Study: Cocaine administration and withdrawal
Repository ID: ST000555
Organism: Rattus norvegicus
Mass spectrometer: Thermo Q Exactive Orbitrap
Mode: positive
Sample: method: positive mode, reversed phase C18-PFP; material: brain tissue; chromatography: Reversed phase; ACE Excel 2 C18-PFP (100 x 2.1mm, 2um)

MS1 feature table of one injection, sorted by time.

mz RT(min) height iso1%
206.9 3.04 3.0e4 -
328.1 3.04 2.4e4 -
358.2 3.05 5.6e4 39
792.7 3.05 5.0e4 -
273.2 3.05 3.5e4 -
274.2 3.05 3.3e4 -
613.6 3.05 3.1e4 -
884.8 3.05 2.7e4 -
211.2 3.06 7.6e4 -
767.2 3.06 4.6e4 -
767.6 3.07 6.6e4 -
780.2 3.07 3.8e4 -
512.5 3.07 3.7e4 -
959.0 3.07 3.7e4 -
627.5 3.07 3.4e4 -
639.9 3.07 3.3e4 -
774.9 3.07 4.5e4 -
550.4 3.07 4.2e4 52
783.9 3.07 4.0e4 71
786.7 3.07 3.9e4 72
592.8 3.07 3.7e4 -
781.3 3.07 3.1e4 65
846.2 3.07 3.1e4 -
278.2 3.07 2.6e4 -
326.3 3.07 2.5e4 -
444.8 3.08 4.3e4 -
776.9 3.08 3.9e4 -
649.4 3.08 3.6e4 -
596.7 3.08 2.5e4 -
811.4 3.09 9.6e4 -
591.7 3.09 5.3e4 -
481.4 3.09 4.6e4 -
788.5 3.09 3.9e4 -
332.2 3.09 3.8e4 -
736.0 3.09 3.7e4 -
585.7 3.09 4.5e4 -
459.3 3.09 4.5e4 33
232.1 3.09 4.3e4 -
273.1 3.09 3.2e4 -
931.1 3.09 3.2e4 -
329.7 3.09 2.8e4 -
695.5 3.09 2.7e4 -
616.5 3.10 5.6e4 -
626.4 3.10 3.2e4 -
686.0 3.10 3.0e4 -
855.8 3.10 2.7e4 -
761.3 3.11 6.9e4 22
775.2 3.11 6.5e4 -
877.4 3.11 3.0e4 -
874.3 3.11 2.6e4 -
172.1 3.12 4.7e4 -
651.3 3.12 3.2e4 53
256.1 3.12 2.7e4 -
87.2 3.13 1.2e5 -
378.1 3.13 1.1e5 16
867.5 3.13 5.5e4 47
822.6 3.13 3.8e4 74
380.2 3.13 3.5e4 -
835.3 3.13 3.0e4 -
854.1 3.13 3.0e4 -
622.4 3.13 2.8e4 -
696.5 3.13 2.7e4 -
946.3 3.13 2.5e4 -
156.1 3.14 1.0e5 -
796.2 3.14 8.6e4 19
161.1 3.14 4.4e4 -
636.6 3.14 4.0e4 -
404.8 3.14 3.9e4 -
567.6 3.14 3.7e4 -
298.3 3.14 3.2e4 -
875.7 3.14 2.7e4 -
961.4 3.14 2.4e4 -
325.0 3.14 2.4e4 -
138.2 3.14 1.1e5 -
283.9 3.14 7.6e4 32
348.1 3.14 5.9e4 -
155.1 3.14 4.9e4 -
277.0 3.14 3.4e4 -
285.1 3.14 3.3e4 -
861.5 3.14 3.0e4 -
354.8 3.14 2.9e4 -
881.5 3.14 2.8e4 -
870.4 3.14 2.6e4 -
795.5 3.15 9.2e4 -
346.2 3.15 4.8e4 -
636.9 3.15 4.1e4 -
728.9 3.15 2.6e4 -
226.2 3.16 3.5e4 -
568.9 3.16 8.7e4 26
188.1 3.16 4.3e4 -
564.2 3.16 4.2e4 -
506.3 3.16 3.3e4 -
594.3 3.17 5.1e4 -
442.2 3.18 2.4e4 -
736.9 3.19 1.2e5 19
981.4 3.19 5.6e4 -
694.9 3.19 4.0e4 50
307.3 3.19 3.8e4 -
206.1 3.19 3.0e4 -
622.8 3.19 2.8e4 41
216.2 3.19 2.7e4 -
769.3 3.19 5.4e4 -
228.1 3.19 4.0e4 -
145.2 3.20 1.0e5 -
359.2 3.20 5.5e4 -
525.4 3.20 4.7e4 -
665.4 3.20 4.5e4 65
503.2 3.20 3.6e4 42
360.2 3.20 2.8e4 -
319.4 3.20 2.5e4 -
176.1 3.21 3.2e4 -
721.7 3.21 2.4e4 -
698.1 3.22 7.2e4 -
361.2 3.22 5.3e4 -
378.0 3.22 4.0e4 40
583.8 3.22 3.4e4 -
882.1 3.22 3.3e4 36
770.4 3.23 6.4e4 -
697.8 3.23 4.7e4 58
362.2 3.23 4.4e4 30
159.1 3.23 4.4e4 -
647.4 3.23 4.0e4 -
232.1 3.23 3.7e4 -
370.2 3.23 3.3e4 -
241.1 3.23 2.4e4 -
712.6 3.23 2.4e4 -
771.0 3.23 6.6e4 -
863.1 3.23 4.6e4 -
275.1 3.23 3.0e4 -
495.2 3.24 6.7e4 -
496.2 3.24 6.2e4 39
250.1 3.24 4.2e4 -
616.7 3.24 3.0e4 -
222.1 3.25 3.1e4 -
705.1 3.25 2.8e4 -
607.1 3.26 7.1e4 35
315.2 3.26 8.8e4 -
638.3 3.26 4.6e4 41
316.2 3.26 4.1e4 -
550.3 3.26 3.2e4 39
334.2 3.27 3.0e4 -
328.2 3.27 2.9e4 -
86.5 3.27 2.7e4 -
194.1 3.29 7.7e4 -
177.0 3.29 4.4e4 -
368.1 3.29 2.6e4 37
295.2 3.29 2.5e4 -
296.2 3.29 2.5e4 -
192.1 3.29 6.0e4 -
248.0 3.30 9.9e4 -
569.4 3.30 5.7e4 21
249.1 3.30 3.3e4 -
247.3 3.30 2.7e4 -
765.1 3.31 2.6e4 -
340.2 3.32 2.5e4 -
462.4 3.32 8.5e4 -
463.4 3.32 5.4e4 44
141.2 3.33 2.9e4 -
214.0 3.34 9.9e4 -
393.2 3.34 2.9e4 -
125.2 3.34 2.5e4 -
442.2 3.34 2.4e4 -
173.0 3.34 6.6e4 -
300.9 3.34 5.9e4 -
197.0 3.35 1.0e5 -
876.3 3.35 8.2e4 -
212.1 3.35 3.8e4 -
231.1 3.35 3.6e4 -
682.4 3.35 3.4e4 66
701.2 3.36 6.2e4 -
350.2 3.36 4.2e4 28
682.6 3.36 3.8e4 -
303.2 3.36 2.5e4 -
707.3 3.37 6.7e4 -
343.1 3.37 4.8e4 37
702.9 3.37 3.3e4 -
795.0 3.37 3.2e4 -
594.2 3.37 3.0e4 -
838.7 3.37 2.9e4 44
280.1 3.37 5.6e4 -
175.1 3.37 4.4e4 -
265.2 3.37 4.3e4 -
702.5 3.37 2.8e4 -
859.8 3.38 3.7e4 69
645.2 3.38 3.5e4 -
378.1 3.38 2.7e4 -
315.8 3.39 4.2e4 -
591.3 3.39 3.4e4 -
613.4 3.39 2.9e4 -
791.0 3.40 3.2e4 59
617.5 3.40 2.5e4 53
939.1 3.40 4.3e4 38
184.2 3.41 1.1e5 -
292.2 3.41 6.2e4 -
546.9 3.41 4.7e4 -
664.8 3.41 3.5e4 -
367.9 3.41 2.5e4 -
290.0 3.41 2.5e4 -
244.1 3.42 8.6e4 -
97.9 3.42 7.1e4 -
